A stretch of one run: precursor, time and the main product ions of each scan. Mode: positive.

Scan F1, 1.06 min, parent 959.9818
(124.047 100.0), (347.252 75.5), (458.819 71.7), (601.784 84.9), (602.868 66.0), (694.771 84.9), (734.708 79.3), (804.699 92.4), (825.894 71.7), (838.807 88.7)

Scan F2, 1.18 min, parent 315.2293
(134.956 7.8), (162.973 11.7), (178.966 8.5), (180.985 13.0), (196.958 8.3), (199.137 7.9), (240.986 17.8), (244.040 8.6), (313.208 23.2), (315.225 100.0)

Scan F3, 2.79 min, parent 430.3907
(176.940 3.8), (271.991 4.1), (309.279 5.9), (311.294 42.0), (312.298 7.1), (350.896 4.2), (428.234 4.1), (428.374 13.2), (428.742 6.0), (430.390 100.0)

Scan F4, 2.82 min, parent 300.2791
(140.142 9.0), (141.146 5.6), (162.973 6.5), (229.041 3.2), (235.160 3.9), (240.990 4.4), (257.246 4.1), (264.129 3.1), (264.238 3.8), (300.278 100.0)

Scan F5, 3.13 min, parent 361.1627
(105.034 7.2), (129.100 6.9), (158.958 9.4), (208.929 7.2), (226.954 11.7), (300.888 7.5), (332.654 7.6), (354.020 8.9), (359.183 11.5), (361.163 100.0)

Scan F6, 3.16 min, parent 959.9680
(301.171 9.7), (309.283 11.0), (365.141 8.7), (422.921 9.9), (680.752 8.7), (735.036 9.1), (800.353 9.5), (817.156 8.9), (918.164 9.9), (959.968 100.0)

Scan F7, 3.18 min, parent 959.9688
(225.047 8.3), (434.827 8.5), (680.253 9.0), (836.699 7.8), (875.848 8.0), (881.854 10.1), (883.409 7.8), (899.004 9.4), (957.980 11.8), (959.963 100.0)

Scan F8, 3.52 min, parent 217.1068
(160.991 6.6), (178.945 8.4), (180.990 6.3), (191.128 6.8), (194.091 7.9), (195.942 10.1), (214.107 7.2), (215.089 6.9), (215.127 6.8), (217.104 100.0)

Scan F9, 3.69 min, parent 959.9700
(190.894 9.8), (218.915 8.6), (218.956 8.6), (442.501 13.4), (671.272 7.5), (742.771 7.3), (875.735 8.9), (883.876 7.7), (886.588 8.0), (959.961 100.0)

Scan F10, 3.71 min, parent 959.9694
(223.021 6.9), (677.147 6.7), (711.811 6.7), (845.020 9.0), (855.384 7.3), (864.734 7.9), (886.203 7.3), (899.547 7.1), (922.154 7.1), (959.964 100.0)

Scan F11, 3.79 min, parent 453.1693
(129.983 5.7), (160.885 6.8), (291.038 7.4), (323.233 6.2), (343.223 6.0), (405.181 8.6), (413.251 7.4), (451.267 6.6), (451.311 6.3), (453.166 100.0)

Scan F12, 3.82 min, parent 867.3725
(243.944 7.5), (318.691 8.4), (330.820 7.8), (437.196 15.2), (438.191 8.1), (453.167 100.0), (454.173 37.8), (455.169 29.8), (456.172 11.6), (774.060 8.3)

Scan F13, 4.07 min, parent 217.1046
(128.989 6.7), (158.965 6.8), (171.983 6.7), (173.086 6.8), (177.097 7.4), (178.942 6.0), (184.088 6.5), (187.043 6.0), (215.091 19.4), (217.107 100.0)

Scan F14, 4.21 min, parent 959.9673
(216.923 4.4), (802.732 5.0), (850.283 4.1), (870.762 6.1), (878.756 5.0), (879.304 4.2), (884.014 4.9), (891.266 4.4), (919.777 4.2), (959.964 100.0)

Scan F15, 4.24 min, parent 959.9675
(133.980 6.6), (135.000 7.7), (267.133 6.2), (270.982 6.1), (275.013 6.0), (815.008 6.1), (870.850 6.1), (957.980 7.2), (958.029 6.0), (959.961 100.0)

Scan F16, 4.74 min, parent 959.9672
(467.284 6.9), (474.197 5.5), (633.179 5.7), (800.360 5.5), (806.724 7.2), (839.357 5.4), (893.162 7.3), (893.823 6.1), (957.999 8.3), (959.969 100.0)

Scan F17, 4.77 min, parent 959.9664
(506.790 4.4), (617.800 5.4), (747.005 5.9), (795.722 5.2), (810.827 4.2), (860.271 6.0), (898.750 5.4), (910.986 5.1), (957.995 6.5), (959.963 100.0)

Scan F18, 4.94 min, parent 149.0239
(104.062 40.8), (105.952 58.4), (107.000 39.2), (116.005 38.4), (123.965 44.8), (130.008 100.0), (132.004 51.2), (133.959 80.0), (135.103 82.4), (149.026 62.4)

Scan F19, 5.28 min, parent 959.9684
(226.951 4.6), (289.127 6.5), (308.199 5.6), (417.158 5.3), (504.865 4.9), (761.263 5.0), (774.747 4.7), (795.412 5.2), (908.806 4.8), (959.961 100.0)

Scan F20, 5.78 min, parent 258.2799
(97.066 9.1), (135.120 6.0), (137.012 6.3), (165.160 6.8), (214.912 5.7), (220.027 5.7), (224.096 6.0), (240.272 6.3), (256.301 34.3), (258.280 100.0)

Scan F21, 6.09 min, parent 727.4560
(135.007 8.3), (214.110 8.3), (237.108 9.1), (275.912 9.3), (287.144 8.3), (453.924 9.5), (466.823 8.9), (605.451 8.5), (612.863 9.3), (727.458 100.0)

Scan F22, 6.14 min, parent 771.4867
(158.063 7.4), (349.256 9.6), (470.330 7.6), (498.900 7.8), (557.045 7.6), (564.883 7.1), (685.158 7.4), (696.803 7.4), (767.535 13.6), (771.487 100.0)

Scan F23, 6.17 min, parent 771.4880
(151.042 5.2), (226.953 10.2), (321.258 5.7), (385.243 6.0), (395.937 5.3), (489.895 5.1), (500.827 5.4), (565.224 5.6), (610.795 6.2), (771.484 100.0)

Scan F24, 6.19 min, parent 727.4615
(203.091 4.5), (226.956 7.0), (288.143 3.8), (311.306 3.5), (490.913 3.5), (613.888 3.5), (661.814 3.5), (683.300 3.9), (724.490 8.0), (727.457 100.0)

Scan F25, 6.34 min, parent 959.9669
(226.953 11.2), (226.992 6.0), (243.950 8.1), (311.285 6.0), (431.349 6.2), (432.359 6.2), (622.761 6.7), (847.668 5.9), (872.196 6.6), (959.965 100.0)

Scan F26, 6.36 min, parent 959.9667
(216.930 8.6), (227.935 8.3), (483.923 7.7), (674.604 7.5), (692.732 8.3), (847.703 8.8), (849.216 11.4), (863.829 9.5), (874.831 8.1), (959.966 100.0)

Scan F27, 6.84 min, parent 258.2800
(123.120 6.8), (160.979 7.9), (165.124 7.7), (172.998 7.1), (185.118 10.3), (200.970 7.4), (214.924 6.8), (220.113 7.1), (256.264 10.5), (258.280 100.0)

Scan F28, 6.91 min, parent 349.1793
(139.004 3.2), (184.034 3.9), (266.811 4.2), (293.171 3.1), (295.199 3.1), (295.938 3.8), (299.224 3.6), (310.211 3.8), (335.933 3.3), (349.178 100.0)

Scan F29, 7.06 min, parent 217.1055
(133.922 7.5), (135.113 7.5), (164.986 13.4), (214.924 7.9), (215.026 9.0), (215.083 5.3), (215.125 15.3), (217.105 100.0)

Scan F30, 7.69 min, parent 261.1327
(155.060 7.5), (195.013 9.4), (197.109 9.7), (218.998 6.9), (220.101 8.1), (233.171 8.0), (241.164 9.7), (257.995 7.0), (259.285 13.7), (261.131 100.0)

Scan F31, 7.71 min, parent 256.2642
(120.987 4.2), (126.972 4.6), (146.041 4.0), (156.182 3.6), (164.986 4.6), (193.192 3.5), (195.909 3.9), (203.869 4.3), (213.918 3.5), (256.263 100.0)

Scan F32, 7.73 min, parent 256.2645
(100.077 2.4), (107.086 2.0), (111.079 2.0), (149.099 1.9), (158.013 2.7), (201.085 2.1), (224.206 2.5), (233.104 2.9), (254.100 2.2), (256.263 100.0)

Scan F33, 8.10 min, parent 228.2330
(115.970 4.3), (145.932 4.8), (159.960 4.0), (163.936 5.4), (186.957 5.8), (198.113 3.8), (209.110 4.5), (210.142 3.9), (210.223 5.6), (228.232 100.0)

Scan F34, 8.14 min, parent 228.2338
(95.086 6.6), (139.086 6.5), (141.967 6.6), (143.999 11.3), (145.956 7.2), (146.963 6.3), (163.944 7.2), (186.129 8.8), (186.958 8.6), (228.231 100.0)

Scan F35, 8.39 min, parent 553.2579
(119.085 4.9), (256.969 4.8), (331.171 4.8), (508.790 5.0), (539.015 5.1), (550.622 8.5), (551.350 9.7), (551.503 8.0), (551.712 5.1), (553.255 100.0)

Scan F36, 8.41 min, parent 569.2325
(226.949 24.1), (232.994 8.3), (236.168 11.1), (362.929 16.1), (411.866 9.4), (427.233 8.5), (430.917 19.9), (529.804 8.5), (533.420 9.2), (569.230 100.0)

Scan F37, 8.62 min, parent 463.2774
(137.145 82.6), (161.115 66.7), (242.287 66.7), (283.289 75.4), (355.854 65.2), (357.956 66.7), (388.822 66.7), (410.325 69.5), (461.391 100.0), (463.273 75.4)

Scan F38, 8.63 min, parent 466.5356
(132.040 3.7), (262.925 7.7), (283.167 4.0), (332.948 3.8), (420.257 3.6), (424.281 3.7), (463.280 12.2), (463.780 4.1), (464.436 3.4), (466.534 100.0)

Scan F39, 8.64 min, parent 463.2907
(183.111 67.2), (242.290 100.0), (255.154 78.7), (370.210 75.4), (373.214 72.2), (442.175 70.5), (452.285 72.2), (460.272 72.2), (460.773 70.5), (461.177 82.0)

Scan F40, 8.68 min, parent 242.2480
(99.074 6.0), (105.069 6.6), (184.103 6.6), (201.085 7.1), (207.129 6.5), (209.155 9.7), (211.112 6.6), (226.153 9.4), (226.186 6.1), (242.249 100.0)

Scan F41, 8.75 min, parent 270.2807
(79.933 10.2), (126.103 8.5), (135.011 8.8), (137.096 8.7), (146.961 9.0), (158.965 8.2), (213.104 8.3), (233.159 9.2), (268.277 8.8), (270.279 100.0)

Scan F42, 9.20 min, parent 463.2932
(131.066 67.2), (193.158 65.6), (232.136 100.0), (267.780 89.0), (291.235 73.5), (324.239 70.3), (331.211 71.8), (393.217 75.0), (460.950 75.0), (461.382 76.5)

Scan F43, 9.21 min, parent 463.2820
(214.037 77.6), (256.969 67.2), (270.314 62.7), (316.921 64.2), (324.157 95.5), (385.229 62.7), (393.205 61.2), (411.341 76.2), (430.332 100.0), (461.224 79.1)

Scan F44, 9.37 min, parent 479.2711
(124.988 17.0), (135.118 14.8), (136.087 17.9), (137.061 15.7), (271.145 17.0), (322.039 13.3), (374.260 18.2), (441.295 21.6), (477.200 22.5), (479.265 100.0)

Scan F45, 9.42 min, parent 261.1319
(131.004 4.1), (197.136 3.1), (219.096 3.4), (226.141 3.5), (242.798 4.1), (243.046 3.0), (259.108 7.6), (259.158 3.2), (259.281 14.5), (261.132 100.0)

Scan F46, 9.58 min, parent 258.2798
(115.962 30.8), (130.995 30.1), (166.169 24.0), (221.132 30.1), (252.896 32.9), (256.265 26.7), (256.299 76.0), (258.278 100.0)

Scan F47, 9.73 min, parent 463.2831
(107.969 75.8), (141.962 70.9), (196.933 100.0), (213.040 69.4), (240.268 75.8), (242.281 74.2), (395.003 91.9), (425.225 77.4), (460.289 77.4), (461.173 74.2)

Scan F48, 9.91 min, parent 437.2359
(91.991 8.3), (252.874 9.1), (320.880 9.3), (321.858 8.2), (365.918 7.6), (371.156 11.5), (423.327 7.0), (434.283 14.2), (435.212 8.5), (437.235 100.0)

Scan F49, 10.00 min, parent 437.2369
(184.889 11.8), (216.935 7.0), (320.858 6.9), (369.058 7.1), (371.166 6.9), (405.198 6.2), (423.335 6.5), (435.252 8.9), (435.297 11.0), (437.235 100.0)

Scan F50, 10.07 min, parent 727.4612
(162.135 10.7), (226.951 25.5), (236.936 11.1), (420.890 11.5), (662.818 10.9), (685.437 19.7), (694.016 12.5), (723.472 14.4), (725.477 16.3), (727.457 100.0)

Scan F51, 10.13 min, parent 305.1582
(130.959 8.7), (173.128 6.0), (232.178 6.8), (255.892 5.1), (274.881 6.1), (302.828 5.0), (303.100 8.6), (303.146 6.6), (305.157 100.0)

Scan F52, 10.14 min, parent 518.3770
(249.067 27.4), (305.131 48.0), (361.194 83.3), (362.195 24.6), (417.254 24.2), (451.379 32.0), (452.381 30.2), (473.317 100.0), (474.324 42.0), (518.372 59.1)

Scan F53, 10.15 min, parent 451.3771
(156.078 8.5), (298.219 13.8), (314.961 11.0), (315.364 9.1), (342.011 9.7), (381.301 15.3), (413.266 36.6), (448.263 8.5), (449.275 17.8), (451.376 100.0)

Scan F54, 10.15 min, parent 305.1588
(108.079 7.5), (178.099 7.0), (238.912 5.9), (303.106 15.1), (303.137 14.0), (305.157 100.0)

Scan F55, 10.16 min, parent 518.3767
(122.100 22.9), (266.178 31.8), (305.136 22.9), (344.253 20.6), (361.191 50.9), (362.239 27.1), (451.378 100.0), (452.383 55.1), (473.311 64.0), (518.369 31.8)

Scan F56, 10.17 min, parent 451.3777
(108.081 7.0), (188.067 8.2), (221.132 9.4), (375.231 7.0), (413.268 9.4), (414.282 10.0), (449.052 10.4), (449.198 8.4), (449.293 5.4), (451.374 100.0)

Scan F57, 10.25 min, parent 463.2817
(156.080 20.4), (162.998 16.5), (169.060 16.9), (242.285 16.5), (267.875 16.5), (373.702 24.6), (393.209 25.4), (461.173 22.7), (461.261 16.1), (463.278 100.0)

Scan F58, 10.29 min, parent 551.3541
(226.952 11.3), (302.970 9.8), (413.885 9.8), (518.986 9.3), (520.488 8.9), (528.903 9.3), (548.860 16.4), (549.490 23.3), (549.825 10.1), (551.354 100.0)

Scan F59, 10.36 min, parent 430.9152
(158.963 10.9), (226.951 100.0), (227.957 12.1), (294.943 8.2), (362.928 8.1), (428.286 13.0), (428.375 7.1), (429.168 7.5), (429.310 15.1), (429.346 8.3)

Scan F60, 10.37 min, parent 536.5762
(228.097 5.9), (274.805 5.8), (284.302 6.3), (326.350 7.1), (336.921 8.3), (401.936 6.2), (427.280 7.1), (533.375 8.1), (534.329 11.6), (536.574 100.0)

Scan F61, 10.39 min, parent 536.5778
(226.949 10.0), (265.962 10.2), (284.298 11.5), (285.294 13.3), (340.361 9.5), (376.358 8.8), (497.102 7.3), (534.349 10.3), (534.566 8.1), (536.575 100.0)

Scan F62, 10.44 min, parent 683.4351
(226.949 22.6), (242.929 17.1), (283.249 8.4), (311.309 8.6), (319.175 9.9), (344.762 9.2), (421.209 8.7), (680.981 8.2), (681.481 8.7), (683.434 100.0)

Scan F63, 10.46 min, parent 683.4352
(226.953 13.9), (362.917 16.8), (430.920 7.2), (599.389 7.3), (613.339 13.4), (618.760 7.3), (665.434 7.2), (681.389 8.5), (681.503 7.8), (683.430 100.0)

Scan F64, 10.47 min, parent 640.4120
(199.098 60.3), (270.979 61.4), (283.265 80.7), (354.340 63.9), (377.908 74.7), (430.437 59.1), (569.301 100.0), (573.356 67.5), (637.386 78.4), (640.411 94.0)

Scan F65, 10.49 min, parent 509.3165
(189.101 8.7), (225.074 9.2), (442.306 8.7), (453.790 9.1), (473.760 10.3), (499.354 9.4), (499.821 9.4), (507.329 62.5), (507.806 26.2), (509.314 100.0)

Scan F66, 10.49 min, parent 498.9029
(129.096 10.2), (158.965 12.1), (226.952 100.0), (252.872 10.0), (257.251 21.2), (311.240 10.2), (320.866 12.5), (388.846 17.6), (430.921 16.7), (496.570 12.1)

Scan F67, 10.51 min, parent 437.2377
(128.150 8.1), (184.889 12.1), (226.950 9.1), (253.879 8.6), (301.170 11.2), (320.864 18.6), (370.325 7.9), (384.373 7.9), (434.285 16.7), (437.236 100.0)

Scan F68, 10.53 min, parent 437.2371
(184.888 6.6), (252.883 7.4), (320.872 9.5), (371.954 7.0), (388.849 6.8), (391.341 6.6), (417.273 7.8), (434.276 7.0), (435.277 6.3), (437.237 100.0)

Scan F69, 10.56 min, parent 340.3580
(107.967 3.8), (135.001 2.8), (201.856 3.5), (208.096 4.4), (293.250 3.4), (301.079 7.4), (303.137 3.4), (323.167 4.3), (338.343 4.7), (340.358 100.0)

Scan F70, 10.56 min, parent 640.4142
(200.950 65.6), (226.949 66.4), (265.960 58.9), (283.261 77.6), (362.931 81.3), (437.181 52.2), (472.240 44.8), (569.303 52.2), (638.392 55.2), (640.412 100.0)

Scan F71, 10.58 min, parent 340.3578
(214.157 4.1), (219.862 4.2), (268.175 4.3), (295.162 4.9), (323.162 5.8), (326.185 4.7), (337.079 4.8), (338.099 4.0), (338.347 3.7), (340.358 100.0)

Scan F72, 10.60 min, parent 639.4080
(95.090 8.0), (131.089 7.1), (158.965 16.8), (220.054 7.2), (226.952 8.2), (300.982 8.7), (441.299 10.3), (569.314 17.2), (636.553 7.6), (639.405 100.0)

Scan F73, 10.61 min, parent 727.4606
(226.949 15.1), (256.912 8.0), (320.873 8.1), (385.263 7.5), (537.911 9.4), (593.823 7.3), (657.354 17.8), (685.428 8.1), (723.519 10.2), (727.458 100.0)

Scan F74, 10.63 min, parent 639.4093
(226.951 17.2), (265.964 11.3), (283.264 19.7), (301.217 12.9), (433.112 11.1), (437.875 13.1), (549.340 11.3), (569.300 14.3), (637.377 14.3), (639.407 100.0)

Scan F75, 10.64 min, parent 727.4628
(158.967 17.8), (226.957 25.2), (390.869 13.5), (456.840 14.6), (524.825 15.9), (525.877 13.1), (592.803 14.4), (685.435 31.6), (725.434 13.5), (727.457 100.0)

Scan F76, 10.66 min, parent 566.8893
(155.981 14.8), (158.964 41.9), (226.952 100.0), (265.964 12.0), (294.942 28.4), (296.905 11.6), (362.926 49.9), (430.916 19.1), (481.261 17.2), (534.493 11.6)

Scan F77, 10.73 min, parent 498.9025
(158.964 20.6), (175.022 12.4), (226.951 100.0), (294.936 26.8), (362.926 22.8), (456.850 10.2), (483.359 10.0), (496.328 12.4), (497.233 11.2), (497.272 15.0)

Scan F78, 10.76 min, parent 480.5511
(147.080 4.3), (177.110 3.8), (256.305 4.3), (324.878 3.7), (358.910 4.1), (403.214 3.7), (441.298 81.6), (442.298 29.8), (477.299 3.6), (480.550 100.0)

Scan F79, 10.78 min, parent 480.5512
(210.111 5.3), (226.949 6.5), (329.728 5.4), (413.262 9.8), (441.295 100.0), (441.368 6.1), (442.079 5.4), (442.300 27.9), (477.309 8.8), (480.549 91.7)

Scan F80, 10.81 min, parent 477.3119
(133.992 53.5), (184.891 54.5), (226.953 51.5), (242.289 55.6), (373.707 52.5), (413.266 60.6), (441.268 54.5), (441.305 100.0), (474.334 99.0), (475.293 55.6)

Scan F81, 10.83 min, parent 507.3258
(111.043 17.2), (336.316 16.0), (368.397 17.2), (371.176 16.9), (437.240 24.8), (441.301 100.0), (442.300 18.2), (470.318 21.6), (505.542 16.9), (507.325 98.4)

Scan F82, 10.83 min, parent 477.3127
(218.092 28.2), (226.944 27.2), (226.965 28.7), (242.278 28.2), (270.983 28.7), (294.936 24.6), (459.268 31.3), (474.297 24.6), (475.291 28.7), (477.307 100.0)

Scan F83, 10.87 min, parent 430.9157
(141.162 6.3), (158.963 7.7), (226.952 100.0), (293.175 4.9), (320.866 5.4), (362.926 7.6), (415.252 4.7), (428.282 5.0), (429.171 5.0), (429.317 22.4)

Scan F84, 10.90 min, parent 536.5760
(113.055 4.6), (126.063 5.2), (265.964 5.9), (284.291 17.0), (300.982 4.9), (337.134 4.7), (354.831 5.2), (471.780 5.3), (534.350 7.7), (536.576 100.0)

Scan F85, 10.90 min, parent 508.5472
(166.087 8.4), (256.265 12.8), (270.327 8.4), (306.891 9.7), (438.234 11.0), (441.299 54.0), (442.300 13.5), (492.547 11.7), (506.540 12.0), (508.544 100.0)

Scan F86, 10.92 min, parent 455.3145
(172.111 3.0), (250.960 2.8), (295.124 3.2), (315.155 5.3), (329.136 3.5), (413.270 5.4), (453.212 5.6), (453.296 3.2), (453.369 4.8), (455.313 100.0)

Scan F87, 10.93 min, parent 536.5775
(108.079 4.6), (254.291 5.1), (265.961 15.8), (266.981 4.7), (284.296 10.1), (285.297 5.3), (507.880 4.7), (521.515 4.9), (529.366 4.7), (536.576 100.0)

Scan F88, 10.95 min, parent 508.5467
(217.983 4.9), (240.274 5.0), (284.296 8.4), (314.972 5.2), (437.256 5.8), (441.296 10.2), (442.303 4.9), (444.317 4.8), (492.556 7.5), (508.545 100.0)

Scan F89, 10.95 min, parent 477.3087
(226.955 40.7), (243.948 46.3), (272.022 44.4), (280.133 39.8), (290.184 39.8), (359.864 38.9), (444.221 44.4), (459.278 99.1), (475.375 58.3), (477.304 100.0)

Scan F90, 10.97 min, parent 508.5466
(256.262 6.0), (284.294 7.1), (433.238 5.0), (437.233 5.4), (441.295 18.0), (442.298 6.8), (459.213 5.9), (505.320 4.8), (506.567 7.7), (508.543 100.0)

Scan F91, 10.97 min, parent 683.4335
(222.131 6.6), (226.951 7.3), (243.944 7.1), (252.912 6.6), (430.912 10.9), (432.409 6.8), (520.575 10.2), (663.441 8.1), (681.391 10.2), (683.430 100.0)

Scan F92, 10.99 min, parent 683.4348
(150.126 8.3), (158.966 8.1), (226.950 11.0), (265.955 6.8), (430.912 8.4), (613.331 11.7), (664.443 7.3), (681.414 7.3), (681.494 8.4), (683.432 100.0)

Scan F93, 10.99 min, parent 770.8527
(158.964 74.3), (224.096 24.8), (226.952 100.0), (362.926 62.6), (430.849 25.7), (430.915 83.0), (478.797 25.2), (498.903 91.3), (566.890 49.5), (763.043 25.7)

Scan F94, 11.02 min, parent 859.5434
(166.092 8.9), (226.947 26.2), (226.980 11.2), (438.507 20.1), (439.505 12.5), (440.509 9.4), (441.300 17.5), (456.316 8.6), (457.365 8.4), (859.538 100.0)

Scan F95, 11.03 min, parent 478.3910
(107.965 27.6), (141.167 31.4), (175.098 37.8), (338.989 32.7), (389.226 31.4), (439.426 33.3), (441.293 100.0), (459.282 30.1), (476.279 34.6), (476.478 76.3)

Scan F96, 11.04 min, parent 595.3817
(158.964 22.2), (226.948 42.8), (441.247 12.5), (455.312 13.8), (525.284 24.3), (553.451 19.8), (554.461 12.7), (555.452 18.7), (593.392 15.1), (595.381 100.0)

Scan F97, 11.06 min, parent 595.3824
(226.953 22.3), (320.861 7.3), (362.927 6.8), (430.916 7.3), (456.830 7.4), (525.287 10.5), (526.295 7.2), (553.449 17.6), (593.336 9.4), (595.381 100.0)

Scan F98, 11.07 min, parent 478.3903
(141.160 62.3), (200.961 79.7), (226.228 62.3), (242.241 66.7), (293.182 79.7), (294.882 66.7), (297.210 62.3), (388.869 62.3), (459.274 66.7), (476.480 100.0)

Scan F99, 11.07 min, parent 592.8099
(200.096 58.8), (252.879 80.7), (320.863 100.0), (388.850 58.8), (456.309 56.3), (524.824 58.0), (525.291 96.6), (526.300 83.2), (553.455 83.2), (555.449 78.2)

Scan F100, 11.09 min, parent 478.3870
(107.972 24.2), (209.042 20.9), (226.957 35.4), (265.160 20.9), (270.976 23.3), (441.295 100.0), (459.278 21.9), (475.203 21.4), (475.258 33.0), (476.285 22.8)

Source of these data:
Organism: Cyanobacteria
MS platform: maXis
Preparation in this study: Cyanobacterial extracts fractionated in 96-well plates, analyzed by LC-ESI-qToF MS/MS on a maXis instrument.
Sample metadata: method: LC-ESI-qToF MS/MS, maXis
Title: Cyanobacteria
Repository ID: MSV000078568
